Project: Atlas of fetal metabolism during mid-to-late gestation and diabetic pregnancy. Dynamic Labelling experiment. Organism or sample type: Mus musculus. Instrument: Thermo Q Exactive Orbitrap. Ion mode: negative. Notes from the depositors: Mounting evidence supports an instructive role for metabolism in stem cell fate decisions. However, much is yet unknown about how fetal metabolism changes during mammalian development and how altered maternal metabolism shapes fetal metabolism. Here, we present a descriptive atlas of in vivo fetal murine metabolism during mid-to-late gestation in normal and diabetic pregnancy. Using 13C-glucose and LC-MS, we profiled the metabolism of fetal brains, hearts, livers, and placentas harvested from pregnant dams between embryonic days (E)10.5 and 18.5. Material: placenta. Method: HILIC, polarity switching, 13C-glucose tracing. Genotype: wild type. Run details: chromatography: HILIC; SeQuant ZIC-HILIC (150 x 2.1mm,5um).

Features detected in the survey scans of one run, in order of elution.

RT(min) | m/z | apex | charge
1.83 | 156.1016 | 1.5e5 | -
1.83 | 200.1280 | 1.5e5 | -
1.83 | 182.1537 | 1.1e5 | -
1.83 | 141.0907 | 8.4e4 | -
1.83 | 127.0749 | 7.6e4 | -
1.83 | 169.0856 | 5.6e4 | -
1.88 | 228.1596 | 1.6e5 | -
1.88 | 326.2322 | 1.6e5 | -
1.88 | 151.0385 | 1.3e5 | -
1.88 | 226.1436 | 1.2e5 | -
1.88 | 145.0855 | 8.2e4 | -
1.88 | 183.1013 | 6.9e4 | -
1.88 | 187.0963 | 5.4e4 | -
1.88 | 114.9347 | 4.5e4 | -
1.93 | 483.1144 | 1.7e5 | -
1.93 | 184.1330 | 1.2e5 | -
1.93 | 157.0856 | 1.0e5 | -
1.93 | 170.0809 | 9.4e4 | -
1.93 | 155.0699 | 9.2e4 | -
1.93 | 144.9739 | 9.1e4 | -
1.93 | 142.1223 | 8.6e4 | -
1.93 | 99.0437 | 7.9e4 | -
1.93 | 199.0964 | 6.4e4 | -
1.99 | 184.0966 | 1.5e5 | -
1.99 | 297.2425 | 1.0e5 | -
1.99 | 381.2024 | 7.8e4 | -
1.99 | 113.0594 | 5.8e4 | -
2.03 | 192.0653 | 1.6e5 | -
2.03 | 271.2272 | 1.5e5 | -
2.03 | 347.2215 | 8.0e4 | -
2.03 | 226.1073 | 5.6e4 | -
2.03 | 201.0756 | 5.5e4 | -
2.03 | 145.1219 | 3.9e4 | -
2.03 | 213.0761 | 3.6e4 | -
2.03 | 125.0593 | 3.2e4 | -
2.03 | 141.0543 | 2.4e4 | -
2.09 | 134.8932 | 1.2e5 | -
2.09 | 201.1121 | 1.1e5 | -
2.09 | 156.0653 | 8.4e4 | -
2.09 | 169.1220 | 8.3e4 | -
2.09 | 158.1172 | 7.3e4 | -
2.09 | 159.0648 | 5.4e4 | -
2.09 | 321.2061 | 4.5e4 | -
2.09 | 123.0549 | 3.5e4 | -
2.09 | 152.0339 | 3.3e4 | -
2.09 | 144.1096 | 3.2e4 | -
2.09 | 112.0389 | 3.1e4 | -
2.09 | 111.0437 | 2.9e4 | -
2.09 | 166.0589 | 2.2e4 | -
2.14 | 138.0546 | 1.5e5 | -
2.14 | 139.0056 | 1.5e5 | -
2.14 | 359.1236 | 9.0e4 | -
2.14 | 166.0454 | 3.5e4 | -
2.14 | 191.0815 | 3.2e4 | -
2.14 | 99.9243 | 3.1e4 | -
2.14 | 141.9223 | 2.4e4 | -
2.14 | 134.0344 | 2.2e4 | -
2.14 | 383.8877 | 1.9e4 | -
2.14 | 110.0233 | 1.8e4 | -
2.20 | 506.8300 | 1.1e5 | -
2.20 | 312.9133 | 1.0e5 | -
2.20 | 612.7942 | 9.8e4 | -
2.20 | 246.0562 | 9.6e4 | -
2.20 | 268.9235 | 7.9e4 | -
2.20 | 824.7227 | 7.6e4 | -
2.20 | 367.8805 | 7.2e4 | -
2.20 | 352.8608 | 7.1e4 | -
2.20 | 546.8227 | 6.9e4 | -
2.20 | 343.8951 | 6.7e4 | -
2.20 | 347.8844 | 6.1e4 | -
2.20 | 718.7584 | 5.1e4 | -
2.20 | 196.0639 | 4.5e4 | -
2.20 | 930.6868 | 4.5e4 | -
2.20 | 458.8250 | 4.2e4 | -
2.20 | 166.0603 | 4.0e4 | -
2.20 | 589.9093 | 3.9e4 | -
2.20 | 652.7869 | 3.4e4 | -
2.20 | 629.9017 | 3.4e4 | -
2.20 | 248.0532 | 3.2e4 | -
2.20 | 188.0704 | 3.0e4 | -
2.20 | 210.0796 | 2.1e4 | -
2.20 | 253.1295 | 1.5e4 | -
2.20 | 241.0716 | 1.5e4 | -
2.20 | 166.0625 | 1.4e4 | -
2.20 | 83.9608 | 1.4e4 | -
2.20 | 118.0032 | 1.4e4 | -
2.20 | 112.0502 | 1.3e4 | -
2.25 | 109.0281 | 8.9e4 | -
2.25 | 205.0470 | 5.3e4 | -
2.25 | 392.8533 | 5.2e4 | -
2.25 | 354.8578 | 2.6e4 | -
2.25 | 449.8591 | 2.6e4 | -
2.25 | 311.0115 | 2.3e4 | -
2.25 | 245.0396 | 2.2e4 | -
2.25 | 498.8174 | 1.8e4 | -
2.25 | 118.9503 | 1.7e4 | -
2.25 | 369.9683 | 1.6e4 | -
2.25 | 94.9237 | 1.6e4 | -
2.25 | 189.9252 | 1.5e4 | -
2.25 | 435.9398 | 1.5e4 | -
2.25 | 335.8824 | 1.4e4 | -
2.25 | 125.0230 | 1.2e4 | -
2.25 | 541.9039 | 1.1e4 | -
2.30 | 246.8970 | 1.1e5 | -
2.30 | 286.8896 | 7.0e4 | -
2.30 | 180.9249 | 5.7e4 | -
2.30 | 179.0102 | 4.6e4 | -
2.30 | 248.8941 | 3.8e4 | -
2.30 | 74.9893 | 3.3e4 | -
2.30 | 288.8867 | 2.7e4 | -
2.30 | 182.9220 | 2.0e4 | -
2.30 | 229.9341 | 1.7e4 | -
2.30 | 562.7966 | 1.3e4 | -
2.30 | 628.7680 | 1.3e4 | -
2.30 | 180.9594 | 1.3e4 | -
2.36 | 194.0116 | 1.4e5 | -
2.36 | 194.9046 | 1.1e5 | -
2.36 | 118.0396 | 2.3e4 | -
2.36 | 121.0504 | 1.8e4 | -
2.36 | 156.0110 | 1.7e4 | -
2.36 | 125.8988 | 1.6e4 | -
2.36 | 195.9047 | 1.6e4 | -
2.36 | 332.0579 | 1.6e4 | -
2.36 | 231.0763 | 1.6e4 | -
2.36 | 329.9762 | 1.3e4 | -
2.36 | 108.0440 | 1.2e4 | -
2.36 | 408.8530 | 1.1e4 | -
2.36 | 801.8378 | 1.0e4 | -
2.36 | 227.1642 | 1.0e4 | -
2.41 | 202.0497 | 1.5e5 | -
2.41 | 177.0214 | 4.0e4 | -
2.41 | 127.0498 | 3.3e4 | -
2.41 | 290.0282 | 3.3e4 | -
2.41 | 166.0459 | 2.9e4 | -
2.41 | 203.0185 | 2.3e4 | -
2.41 | 120.9950 | 1.6e4 | -
2.41 | 232.9237 | 1.3e4 | -
2.41 | 296.0814 | 1.3e4 | -
2.41 | 182.9874 | 1.2e4 | -
2.41 | 189.9413 | 1.1e4 | -
2.41 | 220.1064 | 1.1e4 | -
2.47 | 114.9348 | 6.2e4 | -
2.47 | 116.9329 | 2.9e4 | -
2.47 | 152.9850 | 2.4e4 | -
2.47 | 132.8664 | 1.5e4 | -
2.47 | 134.9716 | 1.4e4 | -
2.47 | 596.8208 | 1.2e4 | -
2.47 | 248.0791 | 1.1e4 | -
2.47 | 305.2145 | 8.9e3 | -
2.52 | 188.0010 | 1.1e5 | -
2.52 | 277.0588 | 3.2e4 | -
2.52 | 198.0396 | 2.2e4 | -
2.52 | 286.9241 | 2.1e4 | -
2.52 | 130.9297 | 1.7e4 | -
2.52 | 384.8742 | 9.3e3 | -
2.58 | 241.0819 | 7.7e4 | -
2.58 | 695.8733 | 2.1e4 | -
2.58 | 263.0641 | 2.0e4 | -
2.58 | 191.1063 | 9.7e3 | -
2.58 | 243.0864 | 8.6e3 | -
2.63 | 133.9903 | 2.7e4 | -
2.63 | 164.9850 | 1.7e4 | -
2.63 | 233.0114 | 1.4e4 | -
2.63 | 294.1781 | 1.3e4 | -
2.63 | 235.1804 | 1.1e4 | -
2.63 | 230.9351 | 1.0e4 | -
2.63 | 434.8538 | 1.0e4 | -
2.63 | 461.1584 | 9.7e3 | -
2.63 | 173.1169 | 7.8e3 | -
2.69 | 350.8687 | 3.6e4 | -
2.69 | 523.9375 | 3.4e4 | -
2.69 | 226.0473 | 2.5e4 | -
2.69 | 158.0597 | 1.7e4 | -
2.69 | 260.1284 | 1.4e4 | -
2.69 | 258.1449 | 1.1e4 | -
2.69 | 359.8692 | 1.1e4 | -
2.69 | 151.0750 | 8.1e3 | -
2.75 | 136.9900 | 2.0e4 | -
2.75 | 199.0057 | 1.2e4 | -
2.75 | 490.8563 | 1.0e4 | -
2.75 | 178.9326 | 9.1e3 | -
2.75 | 105.0543 | 9.0e3 | -
2.75 | 262.1441 | 8.0e3 | -
2.80 | 151.0499 | 5.3e4 | -
2.80 | 426.9740 | 1.5e4 | -
2.86 | 180.0322 | 6.2e4 | -
2.86 | 179.0337 | 4.8e4 | -
2.86 | 107.0488 | 4.8e4 | -
2.86 | 310.8766 | 4.4e4 | -
2.86 | 154.9972 | 3.2e4 | -
2.86 | 136.0059 | 2.3e4 | -
2.86 | 153.9929 | 2.0e4 | -
2.86 | 232.9966 | 2.0e4 | -
2.86 | 188.0550 | 1.4e4 | -
2.86 | 222.0761 | 9.8e3 | -
2.92 | 312.0101 | 9.1e4 | -
2.92 | 172.9565 | 7.8e4 | -
2.92 | 417.9740 | 6.2e4 | -
2.92 | 252.0868 | 6.1e4 | -
2.92 | 90.0174 | 6.1e4 | -
2.92 | 113.0342 | 5.8e4 | -
2.92 | 483.9453 | 4.4e4 | -
2.92 | 211.0147 | 3.7e4 | -
2.92 | 208.0274 | 3.5e4 | -
2.92 | 168.9978 | 2.4e4 | -
2.92 | 193.0808 | 2.3e4 | -
2.92 | 173.0918 | 1.9e4 | -
2.92 | 250.0356 | 1.7e4 | -
2.92 | 163.0168 | 1.6e4 | -
2.92 | 122.0233 | 1.6e4 | -
2.92 | 522.8040 | 1.5e4 | -
2.92 | 424.8853 | 1.4e4 | -
2.92 | 116.9194 | 1.3e4 | -
2.92 | 269.1023 | 1.2e4 | -
2.92 | 302.0589 | 9.1e3 | -
2.92 | 419.0623 | 8.8e3 | -
2.97 | 155.0448 | 1.6e5 | 1
2.97 | 154.9459 | 5.5e4 | -
2.97 | 244.9047 | 5.0e4 | -
2.97 | 119.0488 | 4.9e4 | -
2.97 | 143.0448 | 2.9e4 | -
2.97 | 325.1064 | 2.6e4 | -
2.97 | 180.0402 | 2.5e4 | -
2.97 | 111.0550 | 2.4e4 | -
2.97 | 262.0663 | 2.2e4 | -
2.97 | 215.0661 | 1.9e4 | -
2.97 | 281.0883 | 1.9e4 | -
2.97 | 195.0319 | 1.7e4 | -
2.97 | 225.0870 | 1.4e4 | -
2.97 | 158.1172 | 1.3e4 | -
2.97 | 172.0602 | 1.1e4 | -
2.97 | 94.9761 | 9.0e3 | -
2.97 | 540.8178 | 8.9e3 | -
2.97 | 109.0280 | 8.3e3 | -
3.03 | 146.0808 | 3.3e4 | -
3.03 | 165.0543 | 2.9e4 | -
3.03 | 153.0178 | 2.2e4 | -
3.03 | 203.1025 | 2.1e4 | -
3.03 | 184.0601 | 1.9e4 | -
3.03 | 144.0288 | 1.9e4 | -
3.03 | 309.1117 | 1.5e4 | -
3.03 | 121.0644 | 1.5e4 | -
3.03 | 110.0345 | 1.2e4 | -
3.03 | 368.0301 | 1.1e4 | -
3.03 | 215.1025 | 1.1e4 | -
3.03 | 163.0701 | 1.0e4 | -
3.03 | 94.9823 | 1.0e4 | -
3.08 | 227.0660 | 9.3e4 | -
3.08 | 88.0390 | 8.5e4 | -
3.08 | 133.0491 | 3.2e4 | -
3.08 | 185.0553 | 2.7e4 | -
3.08 | 216.0868 | 1.5e4 | -
3.08 | 150.0214 | 1.2e4 | -
3.08 | 218.0909 | 1.2e4 | -
3.08 | 135.0285 | 1.1e4 | -
3.08 | 161.0442 | 1.0e4 | -
3.14 | 129.0178 | 7.6e4 | -
3.14 | 238.0862 | 6.7e4 | 1
3.14 | 263.0431 | 5.5e4 | -
3.14 | 187.9985 | 5.2e4 | -
3.14 | 149.0454 | 5.1e4 | -
3.14 | 189.0027 | 4.0e4 | -
3.14 | 82.0284 | 1.6e4 | -
3.14 | 253.1295 | 1.6e4 | -
3.14 | 310.1148 | 1.4e4 | -
3.14 | 161.0075 | 9.5e3 | -
3.19 | 255.0876 | 3.7e4 | -
3.19 | 159.0284 | 3.5e4 | -
3.19 | 174.0547 | 2.2e4 | -
3.19 | 194.0963 | 2.0e4 | -
3.19 | 265.0402 | 1.8e4 | -
3.19 | 215.1276 | 1.8e4 | -
3.19 | 169.0604 | 1.3e4 | -
3.19 | 174.0757 | 1.1e4 | -
3.25 | 163.0386 | 7.9e4 | -
3.25 | 93.0162 | 4.0e4 | -
3.25 | 212.9568 | 3.1e4 | -
3.25 | 120.0552 | 2.8e4 | -
3.25 | 126.9035 | 2.3e4 | -
3.25 | 111.0073 | 2.3e4 | -
3.25 | 198.9531 | 1.6e4 | -
3.25 | 293.9630 | 1.1e4 | -
3.30 | 178.0165 | 1.5e5 | -
3.30 | 151.0109 | 9.8e4 | -
3.30 | 377.9815 | 9.8e4 | -
3.30 | 135.0436 | 7.8e4 | -
3.30 | 286.8895 | 6.0e4 | -
3.30 | 416.8404 | 4.9e4 | -
3.30 | 203.0313 | 4.3e4 | -
3.30 | 198.9987 | 2.4e4 | -
3.30 | 375.1579 | 2.1e4 | -
3.30 | 258.0768 | 1.9e4 | -
3.30 | 354.8581 | 1.5e4 | -
3.36 | 89.0138 | 1.5e5 | -
3.36 | 180.9248 | 5.3e4 | -
3.36 | 196.0636 | 3.8e4 | -
3.36 | 302.0650 | 3.1e4 | -
3.36 | 146.9850 | 2.9e4 | -
3.41 | 246.8968 | 9.7e4 | -
3.41 | 201.0562 | 6.9e4 | -
3.41 | 213.0633 | 4.4e4 | -
3.41 | 272.0177 | 3.7e4 | -
3.41 | 224.0262 | 3.4e4 | -
3.41 | 207.0861 | 2.6e4 | -
3.46 | 222.0290 | 7.8e4 | -
3.46 | 276.0843 | 4.5e4 | -
3.46 | 74.0232 | 3.2e4 | -
3.46 | 327.0838 | 3.0e4 | -
3.46 | 167.0524 | 3.0e4 | -
3.46 | 318.9211 | 2.7e4 | -
3.46 | 148.0471 | 2.4e4 | -
3.52 | 89.0349 | 1.4e5 | -
3.52 | 193.0607 | 1.1e5 | -
3.52 | 89.0006 | 8.0e4 | -
3.52 | 270.9745 | 7.5e4 | -
3.52 | 352.8609 | 7.4e4 | -
3.52 | 359.1236 | 5.7e4 | -
3.52 | 248.8940 | 4.6e4 | -
3.52 | 166.0465 | 3.6e4 | -
3.52 | 168.0567 | 3.5e4 | -
3.52 | 300.1112 | 3.1e4 | -
3.52 | 224.0118 | 2.7e4 | -
3.52 | 456.8329 | 2.4e4 | -
3.52 | 230.1135 | 2.4e4 | -
3.58 | 246.0561 | 6.3e4 | -
3.58 | 192.9968 | 6.1e4 | -
3.58 | 199.0364 | 4.8e4 | -
3.58 | 392.8535 | 4.2e4 | -
3.58 | 248.0530 | 3.9e4 | -
3.58 | 288.8864 | 3.5e4 | -
3.58 | 164.9536 | 3.2e4 | -
3.58 | 72.9917 | 3.1e4 | -
3.58 | 145.0127 | 3.1e4 | -
3.58 | 350.1077 | 3.1e4 | -
3.58 | 133.0297 | 3.0e4 | -
3.58 | 384.8927 | 2.9e4 | -
3.63 | 115.0191 | 1.6e5 | -
3.63 | 73.0281 | 1.2e5 | -
3.63 | 114.0227 | 4.4e4 | -
3.63 | 317.1241 | 3.6e4 | -
3.63 | 223.0384 | 2.9e4 | -
3.69 | 328.0440 | 4.3e4 | -
3.69 | 321.0102 | 3.2e4 | -
3.69 | 141.0907 | 2.4e4 | -
3.69 | 185.0917 | 1.9e4 | -
3.69 | 155.0699 | 1.7e4 | -
3.75 | 360.0701 | 9.6e4 | -
3.75 | 177.0325 | 9.0e4 | -
3.75 | 143.0447 | 3.8e4 | -
3.75 | 199.0146 | 3.4e4 | -
3.75 | 308.1243 | 3.3e4 | -
3.75 | 251.0776 | 2.9e4 | -
3.75 | 202.0709 | 2.1e4 | -
3.75 | 316.1753 | 1.6e4 | -
3.80 | 204.0628 | 1.3e5 | -
3.80 | 219.0762 | 5.4e4 | -
3.80 | 226.0821 | 4.3e4 | -
3.80 | 192.0648 | 3.2e4 | -
3.80 | 106.9794 | 2.5e4 | -
3.80 | 123.0436 | 9.1e3 | -
3.85 | 173.9828 | 1.1e5 | -
3.85 | 159.0761 | 5.8e4 | -
3.85 | 236.9788 | 5.8e4 | -
3.85 | 213.9755 | 3.2e4 | -
3.85 | 273.9161 | 2.6e4 | -
3.85 | 279.9474 | 2.1e4 | -
3.85 | 319.9398 | 2.0e4 | -
3.85 | 177.0908 | 1.8e4 | -
3.85 | 122.0313 | 1.3e4 | -
3.85 | 385.9115 | 1.1e4 | -
3.90 | 306.0569 | 5.8e4 | -
3.90 | 164.0566 | 5.5e4 | -
3.90 | 265.1184 | 1.5e4 | -
3.90 | 213.1484 | 9.5e3 | -
3.90 | 301.0141 | 9.0e3 | -
3.96 | 265.0433 | 8.5e4 | -
3.96 | 173.0077 | 5.6e4 | -
3.96 | 305.0357 | 3.7e4 | -
3.96 | 190.0084 | 2.9e4 | -
3.96 | 110.0346 | 2.7e4 | -
3.96 | 322.1133 | 2.1e4 | -
3.96 | 239.0641 | 1.6e4 | -
3.96 | 361.0027 | 1.5e4 | -
3.96 | 147.0642 | 1.1e4 | -
3.96 | 219.1127 | 8.6e3 | -
3.96 | 124.0389 | 8.3e3 | -
4.02 | 155.0084 | 1.1e5 | -
4.02 | 195.0432 | 7.2e4 | -
4.02 | 218.1022 | 5.6e4 | -
4.02 | 176.0551 | 4.7e4 | -
4.02 | 189.0868 | 4.6e4 | -
4.02 | 296.0990 | 4.5e4 | -
4.02 | 196.0715 | 3.5e4 | -
4.02 | 110.0233 | 3.1e4 | -
4.02 | 220.0918 | 3.0e4 | -
4.02 | 201.1119 | 2.7e4 | -
4.02 | 200.0553 | 2.4e4 | -
4.02 | 371.0071 | 2.0e4 | -
4.02 | 96.9868 | 1.7e4 | -
4.02 | 237.0907 | 1.2e4 | -
